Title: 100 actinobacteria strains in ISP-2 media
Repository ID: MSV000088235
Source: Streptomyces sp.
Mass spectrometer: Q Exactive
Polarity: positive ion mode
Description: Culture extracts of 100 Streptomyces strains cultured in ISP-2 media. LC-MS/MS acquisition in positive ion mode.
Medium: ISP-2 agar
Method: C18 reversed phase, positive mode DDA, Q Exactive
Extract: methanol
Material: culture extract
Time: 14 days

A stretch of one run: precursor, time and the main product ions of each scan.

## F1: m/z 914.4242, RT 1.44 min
strong	230.1140 285.1558 297.1560 301.1513 325.1512 343.1618 396.1884 414.1993 497.2001 515.2111 568.2368 569.2573 586.2448 586.2847 614.2772 657.3202 667.3057 685.3175
weak	129.1024 186.1239 214.1189 272.1248 368.1568 439.1936 462.2205 470.1893 596.2681 640.2968

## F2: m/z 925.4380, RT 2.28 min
strong	925.4390
weak	102.9375 129.1024 283.1410 284.1245 377.1464 397.1842 397.2068 414.2363 415.1951 440.2261 495.1851 512.2107 512.2477 513.2114 592.2372 663.2756 685.3644 697.3270 794.3438 795.3287 812.3541 813.3560 907.4262 908.4175

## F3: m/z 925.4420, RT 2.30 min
strong	925.4390
weak	102.9344 102.9374 129.1026 187.1075 226.1191 229.1553 241.0828 245.1136 263.1395 265.1458 284.1253 377.1456 378.1492 397.1848 415.1943 419.1458 440.2261 495.1850 512.2104 513.2174 592.2384 648.5662 685.3652 794.3434 795.3282 812.3524 908.4135

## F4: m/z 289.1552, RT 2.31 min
strong	184.0971 212.0921 230.1027 272.1133 289.1551
weak	116.0708 166.0866 169.0861 185.1005 213.0957 216.1024 272.0922 273.1167

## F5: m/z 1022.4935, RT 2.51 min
strong	1022.4919
weak	283.1408 325.1883 378.2139 396.2257 397.1841 415.1944 440.2263 495.1863 512.2106 513.2152 585.2535 592.2391 663.2751 777.3181 782.4179 794.3453 840.6148 879.4301 880.4377 890.4031 891.3991 907.4269 908.4257 925.4388 926.4449 1004.4873 1005.4688

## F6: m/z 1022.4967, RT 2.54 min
strong	1022.4913
weak	228.1347 230.1140 283.1415 284.1251 312.1543 325.1878 326.1714 396.2271 397.1837 415.1949 440.2264 468.2466 512.2102 512.2436 513.2126 592.2407 659.6812 663.2739 732.2953 777.3177 794.3457 879.4335 890.4027 907.4320 908.4307 925.4387 926.4424

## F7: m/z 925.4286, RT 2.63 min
strong	288.1196 539.2470
weak	155.0819 186.0877 225.1239 240.0983 258.1090 298.1042 315.1304 354.1669 371.1934 464.2153 482.2257 521.2371 522.2200 540.2502

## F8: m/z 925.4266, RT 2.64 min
strong	288.1195 539.2469
weak	155.0819 186.0877 197.1288 225.1236 240.0983 257.1610 258.1091 298.1040 315.1305 354.1664 464.2154 482.2255 521.2361 522.2191 540.2501

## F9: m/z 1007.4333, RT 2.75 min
strong	141.1024 169.0974 227.1033 298.1405 342.1301 399.1520 413.1671 470.1879 539.2105 557.2217 610.2474 626.2419 654.2392 672.2487 725.2719 743.2843 814.3628 842.3563 1007.4320
weak	199.1079 353.1095 511.2156 521.1995 600.2620 608.2325 628.2571 771.3167 824.3417

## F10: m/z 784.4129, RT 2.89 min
strong	183.1495 211.1445 217.1187 312.1924 318.1667
weak	199.1080 215.1396 257.1136 268.1662 284.1974 294.1816 300.1555 313.1956 354.1665 467.2500 510.2928 528.3041

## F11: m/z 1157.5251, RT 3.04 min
strong	284.1398 398.1674 511.2519 647.2795
weak	228.1347 256.1447 266.1140 283.1409 284.1246 341.1615 368.2303 381.1416 396.2251 428.1931 466.2290 483.2567 494.2267 497.2146 512.2563 515.2252 550.2283 611.2579 612.2440 629.2702 630.2529 631.2535 648.2883 760.3612

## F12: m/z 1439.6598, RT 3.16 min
strong	1439.6561
weak	100.0587 159.9563 159.9618 228.8477 286.7940 338.9281 415.1936 440.2277 512.2113 533.2310 593.9117 683.1328 697.3271 942.3134 945.6678 1251.7365 1337.3229

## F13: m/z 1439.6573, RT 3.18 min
strong	1439.6560
weak	123.9408 146.9303 159.9620 352.6824 352.8140 353.8087 368.0950 440.2270 512.2098 646.3228 724.2480 794.3461 922.5834

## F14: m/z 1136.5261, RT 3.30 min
strong	284.1247 369.2137 397.2089 496.2776 825.4365 923.4137
weak	155.0816 186.1238 201.1234 214.1187 301.1514 312.1556 398.2117 429.2350 468.2826 478.2657 480.2103 497.2799 527.2119 542.3180 593.2947 610.3203 625.3204 694.3411 709.3880 712.3513 807.4280 826.4393

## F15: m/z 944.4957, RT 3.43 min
strong	229.1553 231.0979 244.1298 274.1039 344.1822 357.1413 443.2510 468.1724 486.1847 504.1944 558.2410 581.2568 599.2683 617.2788 680.3263 698.3372 716.3463
weak	201.1240 217.0823 326.1717 373.1723 375.1518 387.1883 425.2401 498.2206 618.2808 671.3246 688.3524

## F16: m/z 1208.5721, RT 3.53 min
strong	1208.5713
weak	129.0020 156.9701 169.1529 178.0580 263.0629 283.1408 293.9819 301.8949 302.1506 378.2156 397.1840 399.2263 415.1958 440.2265 495.1837 512.2103 663.2820 794.3452 879.4327 890.4050 907.4302 968.5009 1022.4974

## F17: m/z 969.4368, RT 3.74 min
strong	189.0873 191.1182 219.1133 260.1246 276.1348 347.1721 353.2190 407.1952
weak	120.0809 171.0767 185.1286 228.1712 242.1138 254.1505 261.1280 325.2235 336.1227 359.1930 379.1982 435.1917 510.1878 517.2416 535.2524 694.3070

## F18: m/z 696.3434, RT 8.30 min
strong	525.1812 581.2443 582.2479 637.3069
weak	554.4871 638.3079

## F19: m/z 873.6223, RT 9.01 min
strong	441.2983 455.3139
weak	442.3015 456.3171

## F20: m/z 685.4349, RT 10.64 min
strong	685.4369
weak	123.0417 137.0576 153.0527 163.1574 181.0839 193.1409 193.8753 195.0994 197.0789 207.0997 209.0790 213.0622 223.0944 237.1101 250.0132 253.1049 267.1211 311.1469 400.7418 409.2183 459.0510 550.8933 599.4763 632.7783

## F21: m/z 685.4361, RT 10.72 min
strong	164.0086 685.4367
weak	103.9718 120.9663 123.0418 137.0576 147.1530 181.0838 193.0845 195.0999 197.0792 209.0790 223.0940 226.9519 237.1098 253.1056 255.1217 265.1048 267.1208 293.1371 295.1533 323.0060 325.1620 349.1642 523.4733 545.4549 563.4661 643.4317
